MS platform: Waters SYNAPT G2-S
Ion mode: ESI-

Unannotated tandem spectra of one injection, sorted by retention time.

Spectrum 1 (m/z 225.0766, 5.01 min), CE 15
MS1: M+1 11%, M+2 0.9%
{"mz": [83.048, 100.002, 147.047, 181.084, 207.065],
 "ab": [929, 342, 672, 534, 999]}

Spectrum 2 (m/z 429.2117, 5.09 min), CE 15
{"mz": [85.031, 95.012, 96.054, 113.024, 114.028, 139.004, 157.014, 269.981, 301.127, 343.140, 361.149, 362.154, 363.161, 385.192, 429.213],
 "ab": [46, 30, 42, 82, 29, 25, 25, 22, 22, 62, 999, 245, 30, 33, 123]}

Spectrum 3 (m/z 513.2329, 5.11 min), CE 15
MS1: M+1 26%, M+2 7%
{"mz": [85.029, 113.024, 139.077, 150.069, 157.013, 157.087, 163.078, 164.084, 165.085, 175.025, 179.108, 318.186, 319.193, 320.197, 322.179, 336.194, 337.201, 338.205, 361.153, 429.265, 468.066, 513.234],
 "ab": [91, 99, 39, 169, 41, 130, 35, 109, 28, 84, 268, 44, 52, 48, 75, 252, 832, 181, 71, 30, 41, 999]}

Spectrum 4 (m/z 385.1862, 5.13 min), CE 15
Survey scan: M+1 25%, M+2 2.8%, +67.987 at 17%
{"mz": [99.016, 113.989, 139.115, 153.000, 162.057, 181.052, 185.114, 187.005, 193.038, 207.858, 212.106, 213.059, 217.118, 224.050, 224.870, 225.867, 243.881, 244.877, 298.053, 299.062, 341.105, 368.180],
 "ab": [389, 350, 298, 285, 246, 285, 389, 298, 999, 999, 272, 480, 376, 246, 285, 337, 247, 311, 246, 493, 376, 246]}

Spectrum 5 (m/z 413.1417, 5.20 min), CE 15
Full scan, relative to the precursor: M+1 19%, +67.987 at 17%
{"mz": [99.010, 101.022, 121.069, 154.993, 180.979, 283.946, 328.121, 345.155, 345.804, 345.838, 346.157, 347.164, 353.198],
 "ab": [26, 21, 24, 27, 25, 21, 25, 999, 22, 34, 280, 36, 21]}

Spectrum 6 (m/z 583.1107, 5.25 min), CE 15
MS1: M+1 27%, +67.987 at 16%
{"mz": [79.959, 156.021, 165.055, 174.957, 175.043, 176.046, 177.050, 215.030, 241.002, 264.081, 335.149, 341.102, 342.106, 343.107, 391.063, 392.068, 503.159, 583.109],
 "ab": [22, 21, 20, 28, 22, 122, 26, 26, 135, 22, 36, 999, 225, 29, 291, 30, 31, 361]}

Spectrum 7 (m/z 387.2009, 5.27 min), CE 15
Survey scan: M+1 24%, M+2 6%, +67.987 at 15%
{"mz": [124.990, 130.968, 176.980, 184.961, 205.827, 208.921, 209.154, 215.129, 225.870, 243.877, 254.030, 257.050, 264.079, 268.077, 273.816, 282.087, 295.042, 295.052, 303.907, 342.113, 369.199, 387.198],
 "ab": [543, 450, 344, 212, 278, 305, 199, 702, 305, 291, 199, 199, 305, 305, 490, 239, 482, 302, 239, 225, 225, 999]}

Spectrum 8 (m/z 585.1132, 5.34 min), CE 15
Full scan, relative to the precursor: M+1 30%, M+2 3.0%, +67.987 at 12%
{"mz": [80.966, 176.047, 176.051, 177.051, 181.204, 241.002, 242.006, 243.002, 265.084, 293.076, 293.826, 313.099, 341.101, 342.106, 343.108, 344.109, 385.801, 391.062, 450.154, 463.153, 504.152, 585.109],
 "ab": [44, 205, 65, 56, 51, 211, 135, 42, 45, 46, 46, 58, 999, 943, 222, 91, 50, 143, 49, 49, 58, 387]}

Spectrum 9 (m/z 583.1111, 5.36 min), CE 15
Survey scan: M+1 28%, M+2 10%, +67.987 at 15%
{"mz": [96.962, 137.026, 173.058, 174.957, 175.038, 176.048, 241.001, 313.785, 341.103, 342.106, 343.108, 391.063, 503.154, 583.110],
 "ab": [38, 20, 23, 34, 31, 86, 138, 22, 999, 242, 31, 45, 38, 430]}

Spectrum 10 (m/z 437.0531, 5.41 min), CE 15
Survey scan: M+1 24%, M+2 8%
{"mz": [121.029, 136.016, 148.052, 161.061, 179.070, 196.239, 262.059, 264.876, 297.076, 298.080, 309.078, 327.087, 328.088, 328.097, 357.098, 357.130, 437.054],
 "ab": [42, 43, 25, 21, 28, 32, 26, 22, 999, 163, 22, 150, 25, 23, 20, 36, 447]}

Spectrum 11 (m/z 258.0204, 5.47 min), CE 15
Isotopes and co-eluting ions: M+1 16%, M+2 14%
{"mz": [108.018, 112.986, 123.011, 131.895, 131.899, 133.029, 136.018, 148.900, 149.909, 154.960, 155.862, 157.121, 163.040, 164.043, 166.963, 173.068, 195.047, 197.036, 221.116, 225.874, 231.176, 251.060],
 "ab": [544, 315, 386, 519, 322, 593, 333, 333, 508, 456, 350, 386, 456, 526, 561, 438, 350, 999, 368, 333, 561, 350]}

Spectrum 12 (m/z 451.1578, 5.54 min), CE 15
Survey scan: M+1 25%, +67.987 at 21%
{"mz": [103.008, 109.030, 123.010, 137.061, 179.067, 181.085, 184.051, 193.051, 208.869, 211.061, 216.076, 228.884, 233.157, 243.880, 252.009, 253.052, 280.878, 317.060, 325.162, 357.186, 372.182, 385.190],
 "ab": [336, 287, 445, 237, 465, 346, 247, 370, 336, 538, 257, 257, 267, 237, 366, 257, 435, 307, 801, 287, 307, 999]}
